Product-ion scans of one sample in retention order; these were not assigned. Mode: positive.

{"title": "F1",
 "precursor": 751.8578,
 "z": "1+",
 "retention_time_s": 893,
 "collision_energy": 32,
 "MZ": [80.9479, 135.1153, 190.8744, 598.9033],
 "abundance": [93, 75, 80, 100]}

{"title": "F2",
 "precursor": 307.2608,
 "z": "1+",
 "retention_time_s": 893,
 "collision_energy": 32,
 "MZ": [80.9478, 84.9597, 202.8714, 203.8732, 206.8875, 218.8686, 220.8851, 221.8835, 222.8824, 278.8506],
 "abundance": [84, 37, 49, 50, 35, 60, 100, 33, 51, 51]}

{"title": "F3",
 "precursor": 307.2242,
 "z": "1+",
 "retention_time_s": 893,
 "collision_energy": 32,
 "MZ": [80.9479, 84.9603, 202.8754, 204.8756, 218.8661, 219.8698, 220.8792, 222.8828, 260.9048, 278.8531],
 "abundance": [65, 35, 74, 35, 60, 34, 100, 48, 33, 40]}

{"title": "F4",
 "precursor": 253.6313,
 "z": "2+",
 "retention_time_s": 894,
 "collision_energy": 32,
 "MZ": [57.0701, 84.9595, 98.9844, 141.0539, 148.5323, 157.5376, 175.0069, 184.0733, 197.1173, 253.6320],
 "abundance": [17, 23, 37, 33, 44, 32, 25, 16, 100, 17]}

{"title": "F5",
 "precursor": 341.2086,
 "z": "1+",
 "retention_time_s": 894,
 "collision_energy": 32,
 "MZ": [56.9649, 71.9519, 80.9476, 110.9772, 222.8877, 223.0663, 302.7973, 309.1703],
 "abundance": [97, 83, 88, 69, 74, 71, 83, 100]}

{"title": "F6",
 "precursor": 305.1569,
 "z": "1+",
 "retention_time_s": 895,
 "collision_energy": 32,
 "MZ": [67.9351, 201.8660, 202.8728, 203.8786, 218.8684, 219.8744, 220.8839, 234.8999, 290.9617, 305.1588],
 "abundance": [13, 15, 29, 11, 47, 15, 51, 8, 14, 100]}

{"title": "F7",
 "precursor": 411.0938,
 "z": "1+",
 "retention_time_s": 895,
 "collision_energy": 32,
 "MZ": [80.9479, 148.8374, 411.0936],
 "abundance": [5, 2, 100]}

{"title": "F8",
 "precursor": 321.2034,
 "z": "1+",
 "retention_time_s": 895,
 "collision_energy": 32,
 "MZ": [80.9477, 204.8707, 206.8896, 222.8840, 285.0447, 289.1764, 306.9425],
 "abundance": [40, 53, 70, 66, 35, 100, 82]}

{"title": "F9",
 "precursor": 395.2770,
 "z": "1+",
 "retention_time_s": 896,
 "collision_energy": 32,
 "MZ": [80.9482, 395.2772],
 "abundance": [1, 100]}

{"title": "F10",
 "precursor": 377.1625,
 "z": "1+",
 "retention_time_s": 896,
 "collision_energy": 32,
 "MZ": [70.9367, 80.9475, 296.9554, 321.3875, 328.3991, 349.4137, 349.9105, 358.4103],
 "abundance": [24, 47, 28, 39, 36, 100, 29, 27]}

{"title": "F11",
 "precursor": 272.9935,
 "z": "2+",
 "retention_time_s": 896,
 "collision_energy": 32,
 "MZ": [67.9349, 201.8651, 202.8735, 203.8801, 212.9710, 218.8681, 219.8760, 220.8843, 232.8852, 234.9014],
 "abundance": [19, 25, 44, 18, 28, 65, 31, 100, 9, 10]}

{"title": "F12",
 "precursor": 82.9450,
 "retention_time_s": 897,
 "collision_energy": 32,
 "MZ": [55.0546, 56.0498],
 "abundance": [100, 96]}

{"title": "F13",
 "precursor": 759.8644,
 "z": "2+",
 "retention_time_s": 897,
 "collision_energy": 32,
 "MZ": [405.8746, 435.9229, 439.9158, 453.9313, 596.8955, 597.9060, 598.8917, 599.8927, 757.8653, 920.8391],
 "abundance": [12, 10, 27, 10, 16, 8, 100, 28, 21, 11]}

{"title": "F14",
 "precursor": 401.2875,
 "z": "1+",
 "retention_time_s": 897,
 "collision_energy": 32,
 "MZ": [80.9477, 100.3152, 401.2880],
 "abundance": [1, 1, 100]}

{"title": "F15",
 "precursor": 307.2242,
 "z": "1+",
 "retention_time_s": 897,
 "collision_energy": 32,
 "MZ": [80.9480, 84.9603, 149.0237, 202.8719, 204.8737, 218.8692, 220.8806, 222.8826, 278.8516, 307.2285],
 "abundance": [17, 10, 11, 10, 9, 9, 21, 15, 15, 100]}

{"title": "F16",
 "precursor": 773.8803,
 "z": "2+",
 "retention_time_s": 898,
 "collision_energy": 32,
 "MZ": [435.9224, 439.9166, 584.9073, 596.8985, 598.8917, 599.8988, 612.8958, 757.8613, 758.8591, 916.8373],
 "abundance": [14, 45, 23, 21, 100, 29, 17, 41, 16, 30]}

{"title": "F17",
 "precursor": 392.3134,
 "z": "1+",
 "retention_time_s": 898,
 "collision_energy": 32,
 "MZ": [80.9479, 109.9081, 149.0237, 149.0603, 150.0278, 250.1777, 264.1949, 266.9801, 270.2795, 392.3149],
 "abundance": [4, 2, 9, 6, 5, 4, 10, 3, 5, 100]}

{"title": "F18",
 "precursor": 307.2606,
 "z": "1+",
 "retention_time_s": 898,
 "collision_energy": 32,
 "MZ": [80.9479, 84.9599, 149.0235, 202.8728, 204.8714, 218.8692, 220.8775, 221.8805, 222.8837, 278.8527],
 "abundance": [83, 36, 39, 40, 34, 46, 100, 38, 46, 58]}

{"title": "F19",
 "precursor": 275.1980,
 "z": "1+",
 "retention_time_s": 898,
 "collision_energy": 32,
 "MZ": [80.9474, 84.9592, 190.8914, 202.8714, 206.8875, 214.9680, 218.8651, 220.8824, 222.8826, 246.8536],
 "abundance": [42, 100, 40, 43, 40, 68, 53, 81, 62, 37]}

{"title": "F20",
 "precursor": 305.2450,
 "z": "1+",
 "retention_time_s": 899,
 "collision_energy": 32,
 "MZ": [67.9348, 201.8660, 202.8731, 203.8795, 218.8686, 219.8738, 220.8839, 234.8999, 290.9629, 305.2435],
 "abundance": [19, 23, 60, 18, 81, 30, 98, 16, 23, 100]}

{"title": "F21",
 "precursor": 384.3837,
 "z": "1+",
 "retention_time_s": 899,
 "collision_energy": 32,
 "MZ": [57.0705, 72.0811, 80.9481, 95.0857, 100.1121, 118.1231, 266.9865, 311.2939, 366.1857, 384.3886],
 "abundance": [2, 6, 6, 2, 49, 11, 2, 51, 13, 100]}

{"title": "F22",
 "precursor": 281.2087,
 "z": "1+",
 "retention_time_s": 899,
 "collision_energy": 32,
 "MZ": [57.0710, 80.9480, 95.0861, 99.0440, 109.1017, 165.0913, 180.8887, 208.8830, 226.8925, 281.2120],
 "abundance": [27, 53, 31, 28, 25, 42, 35, 37, 24, 100]}

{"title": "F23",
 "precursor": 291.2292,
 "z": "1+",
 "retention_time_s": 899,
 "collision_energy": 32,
 "MZ": [84.9598, 176.0823, 201.8646, 208.8841, 218.8662, 219.8736, 220.8863, 249.1834, 262.8306, 263.8287],
 "abundance": [18, 39, 21, 34, 100, 34, 49, 66, 27, 22]}

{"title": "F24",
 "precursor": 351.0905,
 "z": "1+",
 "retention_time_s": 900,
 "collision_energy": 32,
 "MZ": [201.8659, 202.8735, 218.8681, 219.8728, 220.8836, 274.9783, 304.9429, 319.2166, 322.9549, 351.0903],
 "abundance": [12, 64, 60, 17, 64, 15, 73, 17, 100, 67]}

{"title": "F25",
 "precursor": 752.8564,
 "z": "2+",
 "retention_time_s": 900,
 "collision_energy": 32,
 "MZ": [405.8754, 439.9172, 453.9133, 512.8331, 552.8523, 598.8916, 599.8904, 600.8978, 757.8746, 814.7709],
 "abundance": [14, 76, 14, 12, 16, 100, 35, 15, 15, 19]}

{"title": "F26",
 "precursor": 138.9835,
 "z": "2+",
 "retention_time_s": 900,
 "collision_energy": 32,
 "MZ": [51.4120, 96.0802, 262.3731],
 "abundance": [97, 100, 100]}

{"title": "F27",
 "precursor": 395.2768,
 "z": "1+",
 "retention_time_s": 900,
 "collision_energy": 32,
 "MZ": [51.8934, 80.9474, 363.1049, 395.2727],
 "abundance": [2, 4, 2, 100]}

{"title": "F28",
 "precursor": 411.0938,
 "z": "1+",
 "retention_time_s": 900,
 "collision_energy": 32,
 "MZ": [80.9480, 411.0938],
 "abundance": [4, 100]}

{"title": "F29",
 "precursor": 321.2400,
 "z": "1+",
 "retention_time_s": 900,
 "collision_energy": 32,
 "MZ": [163.0276, 188.8761, 204.8737, 206.8881, 216.8751, 220.8734, 222.8825, 289.1791, 303.2295, 306.9451],
 "abundance": [49, 54, 53, 84, 58, 51, 100, 96, 54, 86]}

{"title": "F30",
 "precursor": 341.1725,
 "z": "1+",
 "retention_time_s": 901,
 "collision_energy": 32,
 "MZ": [309.1995, 341.1719],
 "abundance": [1, 100]}

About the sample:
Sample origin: Homo sapiens
Acquired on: Thermo Q Exactive HF-X Orbitrap
Preparation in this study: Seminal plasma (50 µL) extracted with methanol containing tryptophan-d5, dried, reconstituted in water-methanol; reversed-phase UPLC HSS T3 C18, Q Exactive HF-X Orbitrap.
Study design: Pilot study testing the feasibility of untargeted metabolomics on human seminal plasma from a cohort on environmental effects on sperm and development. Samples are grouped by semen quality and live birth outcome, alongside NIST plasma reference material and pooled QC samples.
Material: seminal plasma
Clinical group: normal semen quality
Birth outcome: Live birth
Sample: chromatography: Reversed phase; Acquity UPLC HSS T3 C18 (100 x 2.1mm, 1.8um)
Project: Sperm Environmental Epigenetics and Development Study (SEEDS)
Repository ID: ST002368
